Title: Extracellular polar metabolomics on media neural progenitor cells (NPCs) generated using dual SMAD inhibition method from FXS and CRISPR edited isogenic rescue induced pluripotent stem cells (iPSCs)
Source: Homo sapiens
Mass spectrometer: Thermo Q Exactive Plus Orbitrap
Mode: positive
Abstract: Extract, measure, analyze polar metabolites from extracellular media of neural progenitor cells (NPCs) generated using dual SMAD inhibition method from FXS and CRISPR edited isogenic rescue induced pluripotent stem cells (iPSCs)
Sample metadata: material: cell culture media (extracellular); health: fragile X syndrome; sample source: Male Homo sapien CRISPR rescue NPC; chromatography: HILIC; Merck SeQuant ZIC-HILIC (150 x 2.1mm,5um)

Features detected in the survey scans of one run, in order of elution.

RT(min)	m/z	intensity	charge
8.41	165.102	4.4e5	-
8.41	225.087	3.8e5	-
8.41	192.113	3.8e5	-
8.41	360.149	3.6e5	-
8.41	210.123	3.6e5	-
8.41	577.196	3.5e5	-
8.41	195.076	2.8e5	-
8.41	155.042	2.7e5	-
8.41	222.076	2.5e5	-
8.41	175.086	2.5e5	-
8.41	177.024	2.5e5	-
8.41	257.113	2.1e5	-
8.41	256.081	1.9e5	-
8.41	208.108	1.8e5	-
8.41	254.102	1.8e5	-
8.41	166.086	1.7e5	-
8.41	221.092	1.6e5	-
8.41	235.107	1.6e5	-
8.41	320.160	1.4e5	-
8.41	198.123	1.4e5	-
8.41	236.091	1.4e5	-
8.41	224.139	1.3e5	-
8.41	266.150	1.3e5	-
8.41	196.108	1.2e5	-
8.41	216.113	1.1e5	-
8.41	207.113	1.1e5	-
8.41	241.118	1.0e5	-
8.41	281.160	9.8e4	-
8.41	214.099	9.4e4	-
8.41	217.097	8.6e4	-
8.43	181.097	3.7e5	-
8.43	197.092	2.1e5	-
8.43	219.076	2.0e5	-
8.43	199.107	2.0e5	-
8.43	183.076	1.6e5	-
8.43	219.112	1.6e5	-
8.43	238.071	1.5e5	-
8.43	209.092	1.5e5	-
8.43	124.076	1.4e5	-
8.43	160.181	1.4e5	-
8.43	179.081	1.3e5	-
8.43	148.087	1.1e5	-
8.43	203.223	1.0e5	-
8.43	281.190	9.2e4	-
8.45	267.097	1.2e5	-
8.45	143.118	1.1e5	-
8.48	163.086	1.6e5	-
8.48	133.076	1.6e5	-
8.48	118.134	1.4e5	-
8.48	228.134	1.1e5	-
8.48	124.041	1.0e5	-
8.48	145.076	8.0e4	-
8.50	136.097	7.6e4	-
8.50	142.123	6.6e4	-
8.53	119.083	8.3e4	-
8.55	180.032	1.3e5	-
8.55	87.044	8.6e4	-
8.55	189.113	6.1e4	-
8.57	380.200	5.9e4	-
8.57	148.144	4.9e4	-
8.60	128.090	1.1e5	-
8.60	232.040	7.5e4	-
8.60	292.186	7.1e4	-
8.60	132.113	7.0e4	-
8.60	296.070	6.2e4	-
8.60	312.047	5.3e4	-
8.62	88.040	4.0e5	-
8.62	255.043	1.6e5	-
8.62	195.133	1.2e5	-
8.62	184.027	9.5e4	-
8.62	290.065	9.5e4	-
8.62	274.088	9.3e4	-
8.62	249.039	8.9e4	-
8.62	71.061	8.2e4	-
8.62	105.115	7.8e4	-
8.62	203.051	7.5e4	-
8.62	277.038	7.3e4	-
8.62	172.144	7.0e4	-
8.62	116.126	6.1e4	-
8.64	76.040	3.3e5	-
8.64	190.071	2.4e5	-
8.64	144.102	1.3e5	-
8.64	233.062	1.3e5	-
8.64	158.117	1.1e5	-
8.64	103.123	9.4e4	-
8.64	142.050	8.5e4	-
8.64	184.144	8.4e4	-
8.64	180.102	8.2e4	-
8.64	198.076	7.3e4	-
8.64	165.066	6.5e4	-
8.64	180.149	6.1e4	-
8.67	179.118	4.1e5	-
8.67	148.060	3.4e5	-
8.67	91.055	2.2e5	-
8.67	167.118	1.5e5	-
8.67	166.134	1.4e5	-
8.67	118.082	1.3e5	-
8.67	271.021	1.2e5	-
8.67	165.113	1.1e5	-
8.67	240.109	9.6e4	-
8.67	153.121	9.2e4	-
8.67	218.092	8.4e4	-
8.67	223.107	7.9e4	-
8.67	157.170	7.7e4	-
8.67	149.107	7.0e4	-
8.67	212.004	6.9e4	-
8.67	260.055	6.5e4	-
8.67	328.207	6.5e4	-
8.67	214.067	6.3e4	-
8.67	198.160	6.0e4	-
8.67	152.057	5.6e4	-
8.69	196.039	9.4e4	-
8.69	225.123	6.2e4	-
8.69	212.084	6.1e4	-
8.72	170.129	3.9e5	-
8.72	120.091	1.0e5	-
8.72	291.118	7.7e4	-
8.72	136.097	6.9e4	-
8.72	343.200	6.8e4	-
8.72	163.098	4.8e4	-
8.74	180.062	2.0e5	-
8.74	150.055	6.5e4	-
8.76	203.048	1.4e5	-
8.76	264.134	5.8e4	-
8.76	452.880	5.8e4	-
8.76	122.096	5.5e4	-
8.76	271.036	5.5e4	-
8.76	128.082	5.4e4	-
8.79	152.070	2.7e5	-
8.79	180.138	1.4e5	-
8.79	161.165	1.4e5	-
8.79	204.179	1.3e5	-
8.79	222.112	1.3e5	-
8.79	156.149	1.2e5	-
8.79	118.082	1.2e5	-
8.79	176.103	9.8e4	-
8.79	198.085	7.8e4	-
8.79	206.055	6.3e4	-
8.79	192.138	5.8e4	-
8.79	205.097	5.0e4	-
8.81	159.076	1.4e5	-
8.81	191.081	1.3e5	-
8.81	152.082	7.5e4	-
8.81	105.074	6.1e4	-
8.81	155.137	5.8e4	-
8.81	207.113	5.2e4	-
8.84	262.050	7.9e4	-
8.84	147.149	7.0e4	-
8.86	187.144	1.2e5	-
8.86	148.133	1.0e5	-
8.86	166.046	5.7e4	-
8.86	163.123	4.6e4	-
8.88	197.128	2.5e5	-
8.88	116.126	7.5e4	-
8.88	116.090	6.8e4	-
8.88	163.144	5.7e4	-
8.88	178.086	5.5e4	-
8.88	156.991	5.3e4	-
8.91	142.086	7.8e4	-
8.91	151.061	6.8e4	-
8.91	122.006	5.3e4	-
8.91	190.155	5.1e4	-
8.91	134.071	5.1e4	-
8.91	251.054	4.9e4	-
8.93	112.095	1.2e5	-
8.93	214.126	6.5e4	-
8.96	388.341	4.7e4	-
8.96	380.200	4.7e4	-
8.98	176.118	4.4e5	-
8.98	212.212	1.6e5	-
8.98	174.102	1.1e5	-
8.98	159.092	1.0e5	-
8.98	173.201	6.2e4	-
8.98	257.978	5.4e4	-
8.98	100.087	4.7e4	-
9.00	235.996	2.5e5	-
9.00	100.022	1.2e5	-
9.00	185.165	1.2e5	-
9.00	188.092	5.4e4	-
9.00	220.133	5.4e4	-
9.00	277.010	4.4e4	-
9.00	184.097	4.2e4	-
9.03	73.077	1.9e5	-
9.03	96.064	6.7e4	-
9.05	298.100	2.6e5	-
9.05	288.978	7.0e4	-
9.05	343.200	6.5e4	-
9.05	161.096	5.2e4	-
9.08	137.107	8.3e4	-
9.08	200.139	7.4e4	-
9.08	215.102	4.4e4	-
9.08	163.116	4.0e4	-
9.10	158.165	1.1e5	-
9.10	221.003	1.1e5	-
9.10	298.052	1.1e5	-
9.10	284.196	1.1e5	-
9.10	381.079	7.8e4	-
9.10	172.071	7.1e4	-
9.10	241.101	6.6e4	-
9.10	292.186	6.5e4	-
9.10	132.113	5.4e4	-
9.12	296.045	4.4e4	-
9.15	183.149	5.9e4	-
9.15	122.060	5.0e4	-
9.17	186.196	1.1e5	-
9.17	213.087	6.7e4	-
9.17	188.139	6.1e4	-
9.17	163.098	4.8e4	-
9.17	165.138	4.1e4	-
9.20	200.092	5.6e4	-
9.20	167.093	5.2e4	-
9.20	253.147	4.2e4	-
9.22	140.107	6.3e4	-
9.22	313.175	4.2e4	-
9.24	126.128	4.6e4	-
9.27	96.081	3.6e5	-
9.27	118.082	1.3e5	-
9.27	179.081	8.0e4	-
9.27	224.139	6.5e4	-
9.27	222.116	6.4e4	-
9.27	142.122	6.2e4	-
9.27	133.133	4.6e4	-
9.27	105.074	4.4e4	-
9.27	128.143	4.1e4	-
9.29	263.013	1.5e5	-
9.29	134.071	4.8e4	-
9.29	140.959	4.7e4	-
9.29	147.055	3.8e4	-
9.29	239.248	3.8e4	-
9.32	174.160	7.4e4	-
9.32	115.106	7.3e4	-
9.32	243.027	6.6e4	-
9.32	172.144	5.7e4	-
9.32	145.170	5.1e4	-
9.32	283.175	4.7e4	-
9.32	122.077	4.4e4	-
9.32	316.190	4.4e4	-
9.34	251.096	6.3e4	-
9.34	284.995	5.8e4	-
9.36	164.118	3.1e5	-
9.36	182.129	2.1e5	-
9.36	168.149	8.9e4	-
9.36	326.228	7.5e4	-
9.36	475.098	6.5e4	-
9.36	83.050	4.8e4	-
9.36	112.039	3.9e4	-
9.39	87.056	5.7e4	-
9.39	173.201	5.3e4	-
9.39	128.082	5.1e4	-
9.39	144.927	5.0e4	-
9.39	343.200	4.7e4	-
9.39	214.126	4.5e4	-
9.41	137.984	8.0e4	-
9.41	130.106	6.7e4	-
9.41	259.950	6.3e4	-
9.41	91.095	5.6e4	-
9.41	234.123	5.4e4	-
9.41	71.069	4.8e4	-
9.41	189.113	4.5e4	-
9.44	309.165	2.8e5	-
9.44	331.147	1.8e5	-
9.44	291.155	9.9e4	-
9.44	383.217	5.5e4	-
9.44	228.134	5.3e4	-
9.44	164.070	4.2e4	-
9.44	228.170	3.6e4	-
9.48	188.091	5.8e4	-
9.48	204.123	5.7e4	-
9.48	172.112	4.2e4	-
9.51	118.091	1.6e5	-
9.51	157.170	4.3e4	-
9.51	142.026	4.2e4	-
9.51	122.060	4.0e4	-
9.53	249.101	5.8e4	-
9.53	278.995	5.8e4	-
9.53	215.157	5.0e4	-
9.58	162.102	1.4e5	-
9.58	215.102	4.3e4	-
9.58	202.107	4.3e4	-
9.60	328.207	5.7e4	-
9.60	127.050	4.4e4	-
9.63	209.149	2.4e5	-
9.63	129.055	6.2e4	-
9.63	281.190	4.4e4	-
9.65	244.066	1.2e5	-
9.65	301.070	7.6e4	-
9.65	223.074	4.7e4	-
9.65	212.084	4.0e4	-
9.68	260.044	1.3e5	-
9.68	211.144	5.0e4	-
9.68	101.060	4.5e4	-
9.68	228.170	3.2e4	-
9.70	201.159	5.5e4	-
9.70	213.171	5.0e4	-
9.70	198.001	4.5e4	-
9.72	248.196	7.8e4	-
9.72	243.032	6.0e4	-
9.72	278.247	5.9e4	-
9.72	280.983	4.5e4	-
9.72	222.116	4.4e4	-
9.72	131.129	4.3e4	-
9.75	215.175	8.4e4	-
9.75	122.096	6.8e4	-
9.77	132.121	2.9e5	-
9.77	133.079	5.9e4	-
9.77	313.175	4.5e4	-
9.77	174.124	3.3e4	-
9.80	104.103	4.2e5	-
9.82	106.099	1.2e5	-
9.82	278.903	9.0e4	-
9.82	248.233	6.5e4	-
9.82	74.095	5.6e4	-
9.82	140.021	4.5e4	-
9.84	240.109	6.0e4	-
9.84	310.114	5.2e4	-
9.87	207.017	7.1e4	-
9.87	218.936	6.8e4	-
9.87	302.168	6.7e4	-
9.87	312.212	6.4e4	-
9.89	259.950	9.1e4	-
9.89	96.958	8.7e4	-
9.89	166.046	7.1e4	-
9.89	311.944	6.4e4	-
9.89	127.039	6.0e4	-
9.89	148.108	5.2e4	-
9.89	87.056	5.0e4	-
9.89	162.929	3.8e4	-
9.92	104.098	2.2e5	-
9.92	104.073	2.0e5	-
9.92	182.084	1.6e5	-
9.92	104.142	1.3e5	-
9.92	91.095	6.9e4	-
9.92	351.937	6.1e4	-
9.92	75.094	5.1e4	-
9.92	198.001	4.8e4	-
9.94	104.112	4.1e5	-
9.94	128.953	2.9e5	-
9.94	163.133	8.0e4	-
9.94	197.092	5.5e4	-
9.94	215.157	5.2e4	-
9.94	128.107	4.7e4	-
9.94	97.040	4.6e4	-
9.96	106.111	3.4e5	-
9.96	104.096	2.3e5	-
9.96	104.141	1.8e5	-
9.96	137.984	9.1e4	-
9.96	292.186	6.0e4	-
9.96	109.101	5.4e4	-
9.96	202.107	4.4e4	-
9.99	217.129	1.1e5	-
9.99	259.190	6.9e4	-
9.99	171.153	4.3e4	-
10.01	104.115	2.1e5	-
10.01	452.880	1.3e5	-
10.01	126.066	6.5e4	-
10.01	253.147	6.2e4	-
10.01	220.133	6.0e4	-
10.01	124.052	6.0e4	-
10.01	228.134	4.4e4	-
10.03	221.186	2.6e5	-
10.03	104.113	2.3e5	-
10.03	291.155	1.1e5	-
10.03	326.228	8.1e4	-
10.03	359.153	8.0e4	-
10.03	155.129	6.7e4	-
10.03	255.154	6.3e4	-
10.03	417.376	6.1e4	-
10.03	197.008	6.0e4	-
10.03	178.118	5.5e4	-
10.03	535.228	5.2e4	-
10.06	130.097	4.3e5	-
10.06	309.165	4.0e5	1
10.06	331.147	9.0e4	-
10.06	140.959	6.5e4	-
10.06	172.169	5.7e4	-
10.06	178.127	5.6e4	-
10.06	71.061	5.5e4	-
10.06	213.094	5.0e4	-
10.06	133.133	4.9e4	-
10.06	177.095	3.7e4	-
10.08	265.070	8.0e4	-
10.08	142.050	5.3e4	-
10.08	101.116	4.9e4	-
10.11	265.123	2.4e5	-
10.11	122.076	1.2e5	-
10.11	210.112	6.6e4	-
10.13	265.126	3.1e5	-
10.13	122.066	1.2e5	-
10.13	156.990	8.9e4	-
10.13	144.927	6.6e4	-
10.13	163.144	6.3e4	-
10.13	128.107	5.3e4	-
10.13	284.125	5.1e4	-
10.13	155.982	5.0e4	-
10.13	171.959	4.7e4	-
10.13	343.089	4.6e4	-
10.15	229.166	7.6e4	-
10.15	82.066	4.0e4	-
10.18	113.029	1.0e5	-
10.18	148.060	5.6e4	-
